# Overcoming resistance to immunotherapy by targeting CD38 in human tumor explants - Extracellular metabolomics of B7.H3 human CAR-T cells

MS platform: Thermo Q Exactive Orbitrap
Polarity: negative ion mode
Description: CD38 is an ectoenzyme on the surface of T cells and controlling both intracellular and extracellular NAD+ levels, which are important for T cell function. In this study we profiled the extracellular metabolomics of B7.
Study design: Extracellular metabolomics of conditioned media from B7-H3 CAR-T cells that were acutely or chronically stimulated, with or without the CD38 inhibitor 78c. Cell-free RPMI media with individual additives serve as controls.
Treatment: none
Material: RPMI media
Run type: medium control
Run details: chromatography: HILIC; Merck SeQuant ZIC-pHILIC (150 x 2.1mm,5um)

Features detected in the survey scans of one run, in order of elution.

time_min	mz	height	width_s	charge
10.81	311.038	3.0e5	10	-
10.81	518.818	2.9e5	10	-
10.81	378.886	2.8e5	23	-
10.83	145.062	2.6e6	33	-
10.83	252.924	7.0e5	22	-
10.83	126.019	6.2e5	17	-
10.83	333.059	4.5e5	12	-
10.83	398.955	4.1e5	6	-
10.83	414.886	3.6e5	10	-
10.83	114.031	3.2e5	17	-
10.83	336.886	2.9e5	25	-
10.83	144.030	2.8e5	19	-
10.83	96.960	2.6e5	16	-
10.85	104.035	2.5e6	46	-
10.85	274.980	1.0e6	14	-
10.85	232.902	6.2e5	15	-
10.85	226.035	4.9e5	8	-
10.85	632.783	3.2e5	16	-
10.87	114.056	1.8e6	78	-
10.87	118.951	9.1e5	23	-
10.87	131.046	8.4e5	27	-
10.87	206.030	8.2e5	14	-
10.87	236.041	4.9e5	13	-
10.87	200.943	3.7e5	29	-
10.87	230.991	3.0e5	8	-
10.89	124.040	1.8e6	173	-
10.89	215.032	1.0e6	13	-
10.89	376.020	8.9e5	8	-
10.89	318.015	8.4e5	8	-
10.89	221.060	6.6e5	10	-
10.89	238.976	6.1e5	9	-
10.89	121.040	2.9e5	29	-
10.89	518.844	2.6e5	6	-
10.89	224.023	2.6e5	14	-
10.89	95.014	2.6e5	14	-
10.91	395.027	2.2e6	9	1
10.91	363.001	1.8e6	9	1
10.91	461.044	1.1e6	9	-
10.91	275.021	1.1e6	7	-
10.91	351.037	1.1e6	9	-
10.91	333.027	1.1e6	9	-
10.91	349.022	9.9e5	9	-
10.91	429.024	6.9e5	9	-
10.91	394.031	6.5e5	8	-
10.91	189.004	5.7e5	8	-
10.91	362.005	5.7e5	9	-
10.91	380.943	5.2e5	8	-
10.91	181.071	4.6e5	32	-
10.91	365.017	4.0e5	9	-
10.91	139.051	2.8e5	8	-
10.93	363.068	1.6e6	13	-
10.93	279.072	1.4e6	14	1
10.93	285.018	8.4e5	14	-
10.93	299.015	8.2e5	12	-
10.93	281.970	8.2e5	9	-
10.93	205.052	7.2e5	13	-
10.93	291.083	7.1e5	15	-
10.93	201.037	5.3e5	7	-
10.93	337.088	4.9e5	22	-
10.93	217.029	4.1e5	13	-
10.93	135.945	3.5e5	17	-
10.93	359.119	3.3e5	7	-
10.93	274.025	3.2e5	6	-
10.93	169.014	2.8e5	9	-
10.93	332.031	2.6e5	6	-
10.93	225.061	2.6e5	12	-
10.93	261.061	2.6e5	12	-
10.95	273.072	2.8e6	9	1
10.95	364.057	2.2e6	8	-
10.95	443.034	1.2e6	9	1
10.95	200.986	1.1e6	9	-
10.95	141.019	1.1e6	27	-
10.95	243.062	1.1e6	12	-
10.95	321.063	1.1e6	7	-
10.95	379.069	6.1e5	9	-
10.95	283.029	6.1e5	12	-
10.95	397.079	4.8e5	8	-
10.95	312.977	4.6e5	13	-
10.95	293.068	3.6e5	7	-
10.95	532.841	3.6e5	14	-
10.95	213.051	3.3e5	9	-
10.95	298.926	3.2e5	8	-
10.95	221.012	2.9e5	12	-
10.95	316.954	2.9e5	8	-
10.95	170.997	2.9e5	10	-
10.95	531.054	2.8e5	7	-
10.95	348.025	2.8e5	9	-
10.95	511.110	2.5e5	9	-
10.97	409.043	1.1e6	12	-
10.97	170.993	9.2e5	14	-
10.97	142.998	7.3e5	13	-
10.97	323.062	6.9e5	18	-
10.97	193.035	6.8e5	24	-
10.97	427.053	6.4e5	8	-
10.97	196.895	4.7e5	9	-
10.97	187.024	3.7e5	14	-
10.97	259.045	3.1e5	10	-
10.97	408.047	2.8e5	9	-
10.97	351.104	2.7e5	14	-
10.97	363.037	2.7e5	16	-
10.99	261.007	2.3e6	9	1
10.99	140.983	1.1e6	9	-
10.99	230.996	4.5e5	8	-
10.99	124.988	3.5e5	10	-
10.99	257.041	3.4e5	13	-
10.99	330.953	2.8e5	12	-
10.99	407.083	2.7e5	18	-
10.99	396.903	2.6e5	13	-
11.01	469.203	7.5e5	16	1
11.01	257.030	5.5e5	13	-
11.01	316.937	5.2e5	10	-
11.01	461.059	4.9e5	10	-
11.01	335.073	3.6e5	10	-
11.01	360.944	3.6e5	12	-
11.01	243.014	2.8e5	13	-
11.01	727.067	2.7e5	9	-
11.01	213.040	2.7e5	12	-
11.03	629.089	1.2e6	12	1
11.03	218.030	4.4e5	14	-
11.03	293.051	3.6e5	18	-
11.03	261.025	2.6e5	30	-
11.04	319.030	1.7e6	10	1
11.04	185.009	1.3e6	10	-
11.04	305.062	3.7e5	8	-
11.04	198.004	3.7e5	12	-
11.04	367.051	3.7e5	8	-
11.04	186.004	3.6e5	10	-
11.04	154.014	3.0e5	30	-
11.04	249.061	2.9e5	12	-
11.04	263.040	2.7e5	16	-
11.04	312.891	2.7e5	9	-
11.04	233.030	2.6e5	12	-
11.06	531.110	2.3e6	12	1
11.06	395.064	1.7e6	9	1
11.06	245.030	1.6e6	9	-
11.06	149.009	7.1e5	8	-
11.06	146.993	6.9e5	7	-
11.06	201.004	5.6e5	12	-
11.06	439.130	5.3e5	13	-
11.06	651.071	4.8e5	9	-
11.06	394.067	4.3e5	9	-
11.06	749.051	3.8e5	9	-
11.06	476.072	3.7e5	9	-
11.06	284.041	3.2e5	21	-
11.06	270.025	3.1e5	12	-
11.06	307.030	3.0e5	12	-
11.06	275.135	2.6e5	14	-
11.08	425.038	1.3e6	6	1
11.08	477.069	1.2e6	9	1
11.08	217.035	9.4e5	13	-
11.08	671.322	6.5e5	8	1
11.08	455.116	5.4e5	12	-
11.08	371.134	5.1e5	10	-
11.08	247.045	4.9e5	10	-
11.08	553.093	4.2e5	9	-
11.08	424.041	3.6e5	5	-
11.08	769.302	3.1e5	8	-
11.08	361.153	3.1e5	14	-
11.10	406.031	7.0e5	10	-
11.10	135.021	3.2e5	20	-
11.10	215.114	3.2e5	10	-
11.12	407.027	2.3e6	10	1
11.12	267.107	7.5e5	14	-
11.12	317.146	3.0e5	12	-
11.12	180.066	2.8e5	29	-
11.14	392.015	1.7e6	14	-
11.14	469.063	5.2e5	13	-
11.14	156.078	2.6e5	12	-
11.16	272.041	2.1e6	17	1
11.16	543.178	2.0e6	10	1
11.16	328.937	9.5e5	24	-
11.16	207.003	4.4e5	10	-
11.16	123.009	3.7e5	52	-
11.16	565.161	3.4e5	9	-
11.16	405.128	3.4e5	10	-
11.16	135.047	3.2e5	18	-
11.18	379.032	2.0e6	16	-
11.18	135.024	1.8e6	15	-
11.18	641.157	9.7e5	9	1
11.18	352.040	3.7e5	18	-
11.18	308.154	3.3e5	10	-
11.18	135.073	3.1e5	12	-
11.18	663.139	3.0e5	9	-
11.18	304.991	2.9e5	9	-
11.18	422.975	2.7e5	6	-
11.18	422.792	2.6e5	10	-
11.20	217.119	4.7e5	12	-
11.20	72.993	4.1e5	9	-
11.22	145.098	1.0e6	16	-
11.22	326.973	8.6e5	18	-
11.22	161.026	4.6e5	12	-
11.22	459.000	4.4e5	14	-
11.22	152.986	4.3e5	10	-
11.24	228.996	1.5e6	24	-
11.24	456.992	1.3e6	13	1
11.24	157.011	1.1e6	15	-
11.24	350.041	7.8e5	18	-
11.24	108.045	6.8e5	106	-
11.24	306.051	5.0e5	12	-
11.24	105.757	4.4e5	14	-
11.24	207.005	3.7e5	15	-
11.26	351.037	2.9e6	17	-
11.26	307.047	1.7e6	13	1
11.26	437.018	1.6e6	12	1
11.26	279.052	1.4e6	15	-
11.26	99.009	7.1e5	34	-
11.26	378.036	5.1e5	15	-
11.26	207.024	3.7e5	16	-
11.28	310.988	2.2e6	28	-
11.28	362.084	8.2e5	32	-
11.28	278.056	3.8e5	15	-
11.28	173.129	3.0e5	14	-
11.28	228.984	2.5e5	14	-
11.29	390.954	7.9e5	22	-
11.29	580.259	6.3e5	71	1
11.29	392.028	5.5e5	9	-
11.29	338.073	5.3e5	16	-
11.29	176.020	4.0e5	10	-
11.29	417.064	2.7e5	12	-
11.31	273.025	7.2e5	10	-
11.31	201.135	6.4e5	16	-
11.31	346.947	6.1e5	27	-
11.31	313.020	3.5e5	10	-
11.33	231.110	6.1e5	10	-
11.33	309.992	5.5e5	28	-
11.33	321.046	3.6e5	21	-
11.33	348.955	3.1e5	23	-
11.33	221.030	3.0e5	29	-
11.35	178.051	1.7e6	13	-
11.35	200.020	8.2e5	14	-
11.35	220.976	4.4e5	12	-
11.35	135.039	2.9e5	16	-
11.37	363.068	3.3e5	18	-
11.39	135.025	1.0e6	16	-
11.39	136.040	5.6e5	23	-
11.39	363.037	3.6e5	17	-
11.39	242.961	3.3e5	32	-
11.39	157.033	2.8e5	18	-
11.41	239.003	1.2e6	35	-
11.43	135.025	7.4e5	17	-
11.45	388.965	1.5e6	20	1
11.45	247.046	4.6e5	12	-
11.47	425.080	6.6e5	12	1
11.47	201.051	5.6e5	10	-
11.47	387.969	4.0e5	19	-
11.47	267.035	3.2e5	16	-
11.47	179.019	3.2e5	15	-
11.47	466.943	2.9e5	20	-
11.49	428.084	2.3e6	10	1
11.49	293.051	5.2e5	23	-
11.49	432.091	3.4e5	10	-
11.49	238.007	3.0e5	34	-
11.51	117.019	1.1e6	28	-
11.53	341.072	6.1e5	12	1
11.55	335.042	1.1e6	14	1
11.55	204.999	9.5e5	16	-
11.55	275.040	6.1e5	20	-
11.55	275.088	4.5e5	9	-
11.55	316.981	3.8e5	25	-
11.55	263.040	3.1e5	32	-
11.57	379.050	2.9e5	11	-
11.58	219.562	2.8e6	12	2
11.58	368.059	1.7e6	11	1
11.58	455.085	1.1e6	11	1
11.58	454.088	3.1e5	9	-
11.58	185.045	2.9e5	12	-
11.58	334.046	2.8e5	12	-
11.60	129.019	1.6e6	7	-
11.60	407.027	1.4e6	4	-
11.60	425.038	1.3e6	6	-
11.60	335.006	1.2e6	6	1
11.60	365.081	1.2e6	12	1
11.60	194.946	1.2e6	5	-
11.60	257.030	8.5e5	12	1
11.60	216.928	8.1e5	5	-
11.60	314.905	6.0e5	5	-
11.60	334.010	3.0e5	7	-
11.62	235.046	7.4e5	19	1
11.62	246.991	3.6e5	13	-
11.64	300.949	8.8e5	11	-
11.64	178.982	8.6e5	11	-
11.64	222.972	4.9e5	11	-
11.64	302.147	4.5e5	12	-
11.66	201.004	2.7e6	13	1
11.66	149.009	2.6e6	11	1
11.66	291.035	2.8e5	19	-
11.68	139.040	8.8e5	11	1
11.68	201.040	3.7e5	23	-
11.68	230.996	2.8e5	14	-
11.70	263.052	4.9e5	9	-
11.70	219.062	3.6e5	11	-
11.74	146.046	1.2e6	11	-
11.74	265.056	4.6e5	11	1
11.74	190.035	4.1e5	9	-
11.74	246.025	3.1e5	11	-
11.74	231.941	2.7e5	14	-
11.76	130.087	1.5e6	57	-
11.78	208.934	1.7e6	16	-
11.78	154.947	8.7e5	51	-
11.78	286.912	4.9e5	18	-
11.78	194.906	2.5e5	27	-
11.80	362.084	1.3e6	15	1
11.80	232.924	8.9e5	23	-
11.80	210.931	7.5e5	15	-
11.80	187.025	6.2e5	15	-
11.80	258.921	4.5e5	34	-
11.80	173.957	3.2e5	42	-
11.82	233.030	6.0e5	13	-
11.84	305.051	3.8e5	13	-
11.86	390.981	1.5e6	9	1
11.86	312.007	1.3e6	9	-
11.86	168.981	3.7e5	11	-
11.86	389.985	3.4e5	9	-
11.86	236.023	3.1e5	9	-
11.88	293.175	2.3e6	188	-
11.90	345.057	5.7e5	12	1
11.92	262.953	7.1e5	7	-
11.92	340.930	5.0e5	6	-
11.94	128.968	7.1e5	4	-
11.96	366.927	1.7e6	14	1
11.96	110.970	1.6e6	9	-
11.96	305.062	7.3e5	11	1
11.96	365.930	4.8e5	14	-
11.96	228.921	3.4e5	13	-
11.96	197.958	2.6e5	50	-
11.98	617.154	1.6e6	12	1
11.98	289.949	1.4e6	14	-
11.98	308.072	5.8e5	12	2
11.98	263.051	4.7e5	13	-
11.98	163.113	4.1e5	442	-
11.98	219.062	3.7e5	12	-
12.00	128.968	1.8e6	8	1
12.00	138.987	6.3e5	14	-
12.00	186.965	5.0e5	11	-
12.00	271.938	4.3e5	15	1
12.02	209.976	2.6e6	12	-
12.02	200.965	2.3e6	12	1
12.02	290.947	2.0e6	9	1
12.02	298.916	1.6e6	8	-
12.02	132.995	1.3e6	9	-
12.02	312.942	6.2e5	8	-
12.02	202.941	5.9e5	9	-
12.02	211.971	5.8e5	11	-
12.02	200.952	5.4e5	8	1
12.02	204.979	4.6e5	9	-
12.02	402.925	4.5e5	7	1
12.02	221.938	4.1e5	8	-
12.02	131.998	3.5e5	11	-
12.04	148.954	2.2e6	8	-
12.04	192.961	3.8e5	12	-
12.04	392.923	2.7e5	12	1
12.06	198.954	9.0e5	53	-
12.06	314.946	4.9e5	12	1
12.06	272.935	2.6e5	15	-
12.10	118.942	1.6e6	5	-
12.10	269.942	9.8e5	15	-
12.10	348.916	6.7e5	15	-
12.10	208.937	6.0e5	6	-
12.11	194.941	6.0e5	7	-
12.11	217.035	5.9e5	18	-
12.11	272.918	5.4e5	6	-
12.13	111.009	1.3e6	5	-
12.13	293.051	5.8e5	15	-
12.15	113.024	2.4e6	11	-
12.15	252.914	1.6e6	17	-
12.15	136.940	5.2e5	14	-
12.15	391.019	4.6e5	13	-
12.15	294.179	4.4e5	181	-
12.17	292.894	5.7e5	12	-
12.17	194.917	4.2e5	5	-
12.17	191.008	4.0e5	12	-
12.19	125.024	1.1e6	124	-
12.19	218.905	8.0e5	13	-
12.19	254.894	4.8e5	9	-
12.21	138.970	1.8e6	9	-
12.21	176.917	1.2e6	11	-
12.21	195.927	1.2e6	11	-
12.21	268.997	1.1e6	12	-
12.21	97.959	9.5e5	11	-
12.21	232.883	7.5e5	13	-
12.21	314.876	6.3e5	12	-
12.21	236.883	6.2e5	9	-
12.21	176.933	2.6e5	11	-
12.23	314.864	1.5e6	13	1
12.23	288.987	1.4e6	12	1
12.23	363.037	5.9e5	13	-
12.23	408.923	2.7e5	9	-
12.25	336.858	1.5e6	15	-
12.25	130.051	1.2e6	151	-
12.25	310.956	5.1e5	8	-
12.25	434.813	5.1e5	14	1
12.25	217.016	5.0e5	12	-
12.25	391.032	3.4e5	12	-
12.25	134.916	3.3e5	15	-
12.25	296.973	3.2e5	9	-
12.27	230.999	1.1e6	12	1
12.27	212.989	9.9e5	12	1
12.27	272.077	5.0e5	12	-
12.27	126.988	4.2e5	12	-
12.27	96.964	4.1e5	5	-
